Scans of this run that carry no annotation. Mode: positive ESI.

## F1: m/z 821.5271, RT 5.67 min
309.265(6%)
355.259(6%)
373.270(18%)
391.289(13%)
413.266(29%)
429.238(19%)
430.240(7%)
431.243(6%)
435.248(100%)
436.251(17%)
447.252(7%)
465.261(12%)
624.370(82%)
624.874(62%)
625.373(15%)
625.869(15%)
626.374(5%)
626.863(11%)
805.509(12%)
806.517(8%)
819.509(77%)
821.519(55%)

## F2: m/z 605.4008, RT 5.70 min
309.258(16%)
337.254(5%)
355.263(26%)
356.269(7%)
373.280(24%)
374.281(11%)
391.290(8%)
392.249(6%)
392.752(9%)
400.763(4%)
401.252(48%)
401.758(38%)
410.257(100%)
410.761(42%)
411.260(15%)
414.270(7%)
419.260(5%)
419.761(7%)
577.189(7%)
595.203(4%)
596.381(6%)
605.398(55%)

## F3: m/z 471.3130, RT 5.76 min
95.089(5%)
329.814(3%)
412.259(4%)
421.105(3%)
427.214(27%)
429.239(4%)
433.233(14%)
445.229(50%)
446.228(15%)
447.236(4%)
463.236(10%)
464.240(4%)
469.294(6%)
471.308(100%)

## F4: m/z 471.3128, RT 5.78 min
90.979(4%)
285.239(4%)
427.216(18%)
428.225(6%)
429.222(8%)
433.230(8%)
435.250(5%)
445.231(29%)
446.241(8%)
448.249(5%)
469.292(9%)
471.307(100%)

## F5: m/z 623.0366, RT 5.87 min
125.992(4%)
269.937(5%)
290.927(4%)
331.957(6%)
351.965(7%)
391.973(5%)
393.973(18%)
413.980(9%)
415.973(12%)
455.988(16%)
457.982(9%)
475.994(17%)
477.990(33%)
478.989(4%)
540.007(90%)
541.008(14%)
558.017(28%)
623.032(100%)

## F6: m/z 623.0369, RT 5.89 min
289.945(5%)
290.925(5%)
292.926(4%)
331.952(10%)
351.959(6%)
353.953(4%)
354.941(5%)
393.972(18%)
395.970(5%)
413.977(12%)
415.971(13%)
455.986(14%)
457.980(7%)
475.997(12%)
477.990(31%)
540.007(86%)
541.013(11%)
558.019(28%)
559.027(4%)
623.030(100%)

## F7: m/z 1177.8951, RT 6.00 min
357.279(67%)
358.283(17%)
359.289(3%)
375.290(35%)
376.293(8%)
393.300(6%)
767.581(9%)
768.586(5%)
785.592(100%)
786.595(52%)
787.599(14%)
788.601(3%)

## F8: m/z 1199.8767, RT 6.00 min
415.282(78%)
416.285(20%)
417.288(3%)
433.292(11%)
434.297(3%)
608.420(3%)
608.921(3%)
807.574(100%)
808.577(49%)
809.581(14%)
810.585(3%)

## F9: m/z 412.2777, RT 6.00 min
81.069(3%)
109.101(3%)
147.118(3%)
149.132(5%)
161.132(5%)
163.149(5%)
175.151(5%)
181.123(4%)
189.166(4%)
195.140(6%)
215.179(8%)
221.153(5%)
247.171(5%)
249.183(3%)
261.186(3%)
275.201(7%)
321.257(4%)
339.271(5%)
357.279(100%)
358.283(22%)
359.284(4%)
395.227(8%)

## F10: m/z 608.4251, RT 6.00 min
195.140(2%)
339.268(5%)
357.279(100%)
358.283(24%)
359.288(3%)
394.263(5%)
394.769(3%)
403.266(6%)
412.272(9%)
412.775(5%)
421.280(4%)
421.779(2%)
431.248(5%)
449.260(8%)
450.262(2%)
467.267(4%)
599.414(3%)
599.911(3%)
608.420(11%)

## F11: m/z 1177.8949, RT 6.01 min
339.270(2%)
357.280(81%)
358.283(20%)
359.286(2%)
375.290(40%)
376.294(10%)
393.301(8%)
394.305(2%)
767.581(11%)
768.587(5%)
783.574(4%)
784.580(3%)
785.592(100%)
786.596(54%)
787.598(16%)
788.603(3%)

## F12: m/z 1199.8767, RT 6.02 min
413.267(21%)
414.271(6%)
415.283(74%)
416.285(18%)
417.289(3%)
433.292(11%)
434.295(4%)
608.420(3%)
608.922(2%)
805.557(6%)
806.559(3%)
807.574(100%)
808.578(53%)
809.580(14%)
810.581(3%)

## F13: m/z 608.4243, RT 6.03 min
339.271(4%)
357.279(100%)
358.282(29%)
359.287(5%)
394.261(3%)
402.263(10%)
402.763(3%)
403.268(7%)
403.768(4%)
410.258(17%)
410.760(6%)
411.266(18%)
411.767(14%)
412.271(8%)
412.776(4%)
421.280(5%)
431.245(6%)
447.243(7%)
449.256(7%)
467.273(4%)
599.415(4%)
608.416(10%)

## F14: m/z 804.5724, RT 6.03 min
357.280(7%)
358.283(3%)
408.309(2%)
413.267(100%)
414.270(23%)
415.282(84%)
416.286(16%)
433.293(14%)
607.410(8%)
607.914(7%)
608.419(16%)
608.921(12%)
609.423(6%)

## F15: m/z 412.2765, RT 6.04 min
95.086(4%)
107.085(4%)
121.102(5%)
135.118(4%)
147.118(5%)
181.124(5%)
189.166(4%)
195.138(6%)
215.183(8%)
221.154(6%)
238.256(5%)
243.211(5%)
247.168(6%)
337.256(7%)
339.265(8%)
355.262(12%)
356.270(6%)
357.278(100%)
358.282(30%)
359.285(10%)
373.277(9%)
395.227(5%)

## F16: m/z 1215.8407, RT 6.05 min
205.115(4%)
249.134(4%)
357.277(7%)
375.299(5%)
429.242(3%)
435.253(6%)
819.507(11%)
820.513(9%)
821.524(91%)
822.525(50%)
823.442(7%)
823.537(100%)
824.545(54%)
825.533(17%)
826.551(6%)
827.536(10%)
828.539(10%)
829.552(18%)
830.556(8%)
1215.837(5%)

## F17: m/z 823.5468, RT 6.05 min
355.268(6%)
357.280(11%)
429.232(17%)
430.235(9%)
431.238(9%)
435.249(24%)
435.763(7%)
436.257(13%)
447.239(38%)
448.240(12%)
449.259(11%)
465.252(10%)
466.271(7%)
511.342(8%)
625.373(6%)
626.881(9%)
627.889(5%)
773.502(6%)
819.505(7%)
820.512(20%)
821.520(100%)
823.536(98%)

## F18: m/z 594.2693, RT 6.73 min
180.101(16%)
181.103(6%)
289.155(3%)
301.155(100%)
302.156(20%)
303.165(4%)
305.186(14%)
306.198(4%)
308.131(3%)
309.237(6%)
312.155(3%)
488.006(3%)
531.326(3%)
547.331(6%)
548.344(3%)
557.314(5%)
565.282(4%)
566.660(3%)
575.228(3%)
575.331(16%)
591.374(3%)
594.271(8%)

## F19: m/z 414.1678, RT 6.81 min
171.072(6%)
173.065(5%)
180.081(5%)
192.081(11%)
193.087(4%)
206.085(5%)
207.093(100%)
208.095(17%)
209.093(6%)
235.099(18%)
258.101(9%)
281.179(4%)
299.254(5%)
333.116(5%)
337.209(5%)
341.173(10%)
355.216(5%)
364.140(5%)
377.153(15%)
378.163(6%)
379.145(7%)
405.158(8%)

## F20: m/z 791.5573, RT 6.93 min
359.298(4%)
415.251(31%)
416.255(6%)
433.264(52%)
434.269(13%)
435.270(3%)
451.275(100%)
452.277(29%)
453.283(8%)
621.407(3%)
755.527(3%)
791.551(96%)

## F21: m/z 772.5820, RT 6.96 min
357.282(3%)
359.295(23%)
360.299(5%)
399.288(100%)
400.291(20%)
557.414(3%)
566.416(2%)
755.527(6%)
756.529(3%)

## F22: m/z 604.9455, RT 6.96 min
81.069(4%)
83.086(3%)
109.102(6%)
123.116(3%)
149.134(3%)
163.149(6%)
203.182(6%)
209.154(3%)
223.167(3%)
249.185(5%)
341.285(11%)
342.292(4%)
357.279(17%)
359.295(100%)
360.298(23%)
361.302(4%)
397.243(4%)
415.252(16%)
433.262(13%)
434.262(4%)
451.276(6%)
452.275(3%)

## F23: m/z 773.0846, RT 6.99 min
359.297(14%)
360.293(7%)
394.332(4%)
399.287(100%)
400.288(27%)
401.293(5%)
417.304(2%)
557.407(2%)
755.528(6%)
756.542(4%)

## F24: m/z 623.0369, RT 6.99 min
329.960(4%)
331.955(7%)
353.953(4%)
393.972(16%)
413.979(10%)
415.974(10%)
455.985(14%)
457.981(5%)
475.993(15%)
477.991(27%)
540.006(78%)
541.008(7%)
558.016(26%)
559.015(4%)
623.031(100%)

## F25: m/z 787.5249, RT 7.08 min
411.208(4%)
413.239(12%)
414.236(7%)
419.254(6%)
431.248(23%)
432.249(8%)
449.258(32%)
450.263(12%)
653.158(4%)
787.519(100%)

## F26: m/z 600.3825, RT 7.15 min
99.118(4%)
113.131(6%)
125.093(5%)
129.092(5%)
139.113(4%)
143.109(4%)
153.128(6%)
165.166(6%)
171.137(5%)
181.160(8%)
185.151(9%)
195.182(4%)
199.170(8%)
227.203(7%)
247.244(26%)
248.250(5%)
265.255(39%)
266.258(12%)
283.266(100%)
284.268(20%)
512.203(4%)
600.377(30%)

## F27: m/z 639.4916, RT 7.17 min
321.210(12%)
339.221(82%)
340.225(20%)
345.238(3%)
357.232(100%)
358.235(23%)
359.236(4%)
375.243(51%)
376.250(8%)
379.234(2%)
639.488(17%)

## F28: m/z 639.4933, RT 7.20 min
321.207(11%)
322.213(11%)
339.222(55%)
340.225(19%)
357.233(100%)
358.231(19%)
359.233(5%)
375.243(47%)
376.242(14%)
545.118(5%)
639.490(29%)

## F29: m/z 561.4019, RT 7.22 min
369.209(2%)
402.609(2%)
561.399(100%)

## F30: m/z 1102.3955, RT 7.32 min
481.369(17%)
644.009(100%)
645.022(16%)
646.000(5%)

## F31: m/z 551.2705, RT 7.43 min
407.203(6%)
422.249(6%)
423.254(8%)
451.243(6%)
463.204(5%)
495.274(20%)
509.253(7%)
522.266(6%)
523.269(41%)
524.273(21%)
532.735(6%)
536.251(9%)
551.264(100%)

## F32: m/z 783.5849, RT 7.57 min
195.138(4%)
221.153(8%)
239.088(4%)
247.168(7%)
275.199(6%)
322.879(4%)
337.258(7%)
339.273(7%)
355.265(75%)
356.266(23%)
357.279(100%)
358.285(28%)
359.285(6%)
373.273(30%)
374.271(6%)
391.281(6%)
711.547(6%)
712.551(6%)
729.527(12%)
730.537(7%)
747.549(4%)
748.545(4%)

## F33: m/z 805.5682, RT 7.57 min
261.396(5%)
805.560(100%)

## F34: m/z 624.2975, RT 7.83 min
477.992(4%)
540.005(11%)
558.015(3%)
622.029(100%)

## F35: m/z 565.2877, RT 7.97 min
299.191(5%)
317.198(8%)
339.287(5%)
420.211(5%)
474.231(5%)
506.271(6%)
563.266(8%)
565.282(100%)

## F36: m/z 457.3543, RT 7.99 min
194.933(3%)
457.352(100%)

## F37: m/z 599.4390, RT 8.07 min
147.118(6%)
214.180(9%)
227.183(5%)
241.195(6%)
245.113(7%)
245.157(7%)
247.172(11%)
261.185(8%)
273.191(10%)
319.197(28%)
319.249(12%)
320.202(6%)
337.206(100%)
338.207(30%)
355.215(13%)
355.263(94%)
356.267(42%)
357.271(9%)
373.276(8%)
479.260(6%)

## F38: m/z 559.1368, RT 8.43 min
80.945(3%)
157.105(3%)
285.012(4%)
301.056(4%)
301.216(9%)
355.072(4%)
357.089(3%)
559.131(100%)

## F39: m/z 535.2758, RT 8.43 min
73.047(6%)
207.038(2%)
223.064(5%)
225.041(5%)
266.998(4%)
281.053(2%)
285.009(7%)
286.016(2%)
299.063(6%)
355.069(9%)
356.072(3%)
357.066(3%)
435.254(4%)
436.262(2%)
447.222(5%)
462.236(2%)
463.298(3%)
506.233(2%)
507.275(11%)
508.281(5%)
533.258(2%)
535.271(100%)

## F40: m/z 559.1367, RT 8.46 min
223.065(4%)
225.059(4%)
282.049(2%)
286.016(3%)
287.010(3%)
300.061(3%)
357.069(5%)
358.066(2%)
484.224(2%)
557.245(2%)
559.132(100%)

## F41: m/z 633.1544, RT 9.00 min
184.891(2%)
226.953(3%)
355.069(2%)
357.073(5%)
431.080(2%)
633.151(100%)

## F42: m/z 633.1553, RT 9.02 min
184.891(1%)
207.030(1%)
224.061(1%)
225.039(1%)
225.064(1%)
226.042(1%)
281.050(1%)
285.008(2%)
286.013(1%)
297.081(1%)
300.068(1%)
301.063(1%)
315.186(1%)
356.067(2%)
357.071(4%)
357.285(1%)
358.069(2%)
361.028(1%)
371.102(1%)
373.103(1%)
445.126(1%)
633.150(100%)

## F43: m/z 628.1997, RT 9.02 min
73.047(9%)
149.045(11%)
223.064(50%)
224.063(17%)
225.045(16%)
267.001(17%)
281.054(16%)
285.011(28%)
286.017(6%)
299.062(46%)
300.058(15%)
341.017(7%)
342.018(7%)
355.070(100%)
356.073(28%)
357.070(22%)
359.030(24%)
360.030(8%)
371.103(26%)
429.092(8%)
431.082(6%)
625.036(7%)

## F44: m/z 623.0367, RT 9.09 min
329.957(4%)
331.957(10%)
393.971(19%)
413.977(10%)
415.971(18%)
455.986(11%)
457.988(4%)
475.992(16%)
477.991(23%)
540.007(90%)
541.009(12%)
558.019(26%)
559.016(6%)
623.032(100%)

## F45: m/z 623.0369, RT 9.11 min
331.959(5%)
332.941(4%)
393.972(11%)
413.980(7%)
415.968(7%)
455.985(12%)
475.993(14%)
477.990(30%)
478.988(4%)
540.005(77%)
541.006(9%)
558.017(27%)
623.030(100%)

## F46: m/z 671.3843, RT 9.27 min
97.102(16%)
100.076(4%)
111.082(6%)
111.117(5%)
114.093(6%)
121.098(6%)
125.133(4%)
128.106(4%)
135.116(6%)
142.121(4%)
156.137(6%)
163.145(5%)
170.155(4%)
219.210(4%)
303.304(14%)
321.317(30%)
338.343(100%)
339.348(14%)
355.262(9%)
356.270(6%)
360.321(5%)
669.437(5%)

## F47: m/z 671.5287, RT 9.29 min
80.951(6%)
95.085(6%)
97.100(16%)
111.115(11%)
114.091(7%)
123.118(6%)
135.121(7%)
142.121(7%)
181.162(9%)
198.187(5%)
237.219(9%)
268.261(8%)
303.301(15%)
308.293(15%)
321.318(16%)
338.343(100%)
339.342(9%)
355.262(15%)

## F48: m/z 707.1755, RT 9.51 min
73.045(1%)
167.057(1%)
183.069(1%)
223.061(2%)
244.850(2%)
247.207(1%)
275.163(1%)
281.049(1%)
299.062(2%)
300.062(2%)
355.071(4%)
356.069(3%)
357.070(5%)
372.095(1%)
373.073(1%)
431.088(3%)
446.116(1%)
504.675(1%)
704.610(1%)
707.169(100%)

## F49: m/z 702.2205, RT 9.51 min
73.047(12%)
223.062(46%)
225.038(16%)
242.849(9%)
281.051(17%)
285.006(14%)
297.086(25%)
299.060(32%)
301.058(12%)
341.018(30%)
355.070(100%)
356.073(29%)
357.064(21%)
359.025(36%)
360.032(16%)
361.027(11%)
371.104(37%)
372.104(22%)
429.088(26%)
430.093(7%)
503.094(8%)
700.606(8%)

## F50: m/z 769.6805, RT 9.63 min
164.984(5%)
194.997(5%)
196.981(8%)
197.013(7%)
198.993(7%)
210.981(5%)
213.008(20%)
228.998(7%)
249.083(4%)
263.091(11%)
267.090(5%)
281.112(5%)
435.277(12%)
449.289(10%)
769.677(100%)

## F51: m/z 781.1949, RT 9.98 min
223.064(3%)
281.049(2%)
285.010(2%)
297.081(3%)
299.067(4%)
301.063(2%)
341.018(2%)
355.069(13%)
356.069(10%)
357.068(8%)
359.029(3%)
360.029(2%)
361.028(4%)
371.100(4%)
372.100(2%)
373.102(3%)
374.096(2%)
429.093(2%)
430.092(3%)
431.085(2%)
447.118(2%)
781.186(100%)

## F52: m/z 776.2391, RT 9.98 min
73.047(10%)
223.065(24%)
225.046(9%)
281.050(17%)
285.010(9%)
297.080(19%)
299.061(47%)
300.063(18%)
341.020(9%)
355.072(100%)
356.070(35%)
357.066(29%)
359.029(35%)
371.101(66%)
372.100(24%)
373.096(21%)
429.089(36%)
430.091(16%)
431.091(16%)
445.117(14%)
503.104(12%)
772.676(9%)

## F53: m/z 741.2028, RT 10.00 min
73.047(11%)
147.065(11%)
149.044(39%)
167.057(15%)
221.086(19%)
225.043(34%)
239.096(31%)
281.053(39%)
299.063(100%)
300.065(22%)
301.064(18%)
341.019(15%)
355.065(21%)
359.030(50%)
360.036(21%)
361.021(12%)
415.039(28%)
416.035(14%)
429.081(9%)
430.092(17%)
504.106(8%)
625.369(11%)

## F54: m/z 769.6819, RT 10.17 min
164.986(3%)
175.000(4%)
179.004(17%)
180.992(4%)
196.976(4%)
197.013(8%)
213.007(11%)
218.003(4%)
229.004(9%)
249.075(3%)
263.097(4%)
281.102(9%)
283.269(4%)
316.916(4%)
435.271(6%)
454.284(4%)
510.827(4%)
769.673(100%)

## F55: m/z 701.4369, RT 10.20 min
117.958(6%)
355.071(8%)
359.017(4%)
371.099(5%)
698.992(5%)
701.430(100%)

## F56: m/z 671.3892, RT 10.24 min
181.051(5%)
190.904(5%)
209.083(5%)
669.521(5%)
671.386(100%)

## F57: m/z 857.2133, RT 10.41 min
225.064(5%)
300.063(4%)
301.062(8%)
355.071(12%)
356.069(11%)
357.069(18%)
358.073(8%)
359.030(6%)
361.028(5%)
371.102(9%)
372.099(8%)
373.098(11%)
374.096(10%)
375.097(8%)
429.096(6%)
430.090(7%)
431.080(4%)
432.090(5%)
433.084(4%)
447.124(5%)
855.209(100%)
857.205(60%)

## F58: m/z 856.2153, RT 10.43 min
223.063(16%)
225.061(8%)
283.051(9%)
297.082(11%)
299.067(15%)
355.070(43%)
356.071(41%)
357.067(61%)
358.070(11%)
359.024(11%)
361.031(8%)
371.102(24%)
372.101(27%)
373.101(28%)
429.086(11%)
430.088(13%)
431.086(17%)
432.093(10%)
445.116(10%)
446.119(8%)
447.122(13%)
856.205(100%)

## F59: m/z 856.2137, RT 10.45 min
73.047(14%)
223.068(13%)
281.052(9%)
299.065(21%)
343.013(12%)
355.070(61%)
356.071(39%)
357.068(59%)
358.069(16%)
359.030(25%)
361.026(14%)
362.027(10%)
371.105(33%)
372.105(14%)
373.100(29%)
374.100(10%)
429.089(17%)
430.096(11%)
431.084(25%)
446.121(14%)
447.121(17%)
856.209(100%)

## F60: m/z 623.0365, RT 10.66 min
125.991(5%)
247.939(5%)
287.948(4%)
289.948(7%)
331.956(8%)
332.944(5%)
351.964(4%)
353.954(6%)
391.975(4%)
393.969(13%)
413.976(9%)
415.972(13%)
455.987(13%)
457.980(6%)
475.993(25%)
477.988(30%)
478.991(4%)
540.007(99%)
541.013(9%)
558.018(23%)
559.008(4%)
623.033(100%)

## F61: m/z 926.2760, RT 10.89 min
223.063(18%)
281.053(20%)
285.009(12%)
297.084(13%)
299.062(17%)
300.064(12%)
341.015(8%)
355.071(100%)
356.071(34%)
357.070(43%)
359.032(19%)
371.101(83%)
372.105(34%)
373.101(23%)
374.097(8%)
429.087(57%)
430.087(21%)
431.088(13%)
445.116(32%)
446.119(29%)
447.117(12%)
503.106(14%)

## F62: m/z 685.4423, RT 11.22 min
685.436(100%)

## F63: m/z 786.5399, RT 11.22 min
122.098(23%)
124.088(100%)
125.088(8%)
343.171(4%)
495.269(7%)
497.270(3%)
543.999(3%)
551.329(17%)
552.330(4%)
607.393(44%)
608.399(16%)
663.453(38%)
664.464(19%)
783.166(4%)
783.733(4%)
784.187(4%)

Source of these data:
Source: Homo sapiens
MS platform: maXis
Preparation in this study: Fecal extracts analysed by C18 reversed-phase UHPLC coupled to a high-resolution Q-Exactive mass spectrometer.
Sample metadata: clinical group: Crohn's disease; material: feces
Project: IBD Severity Part 2 Human Samples
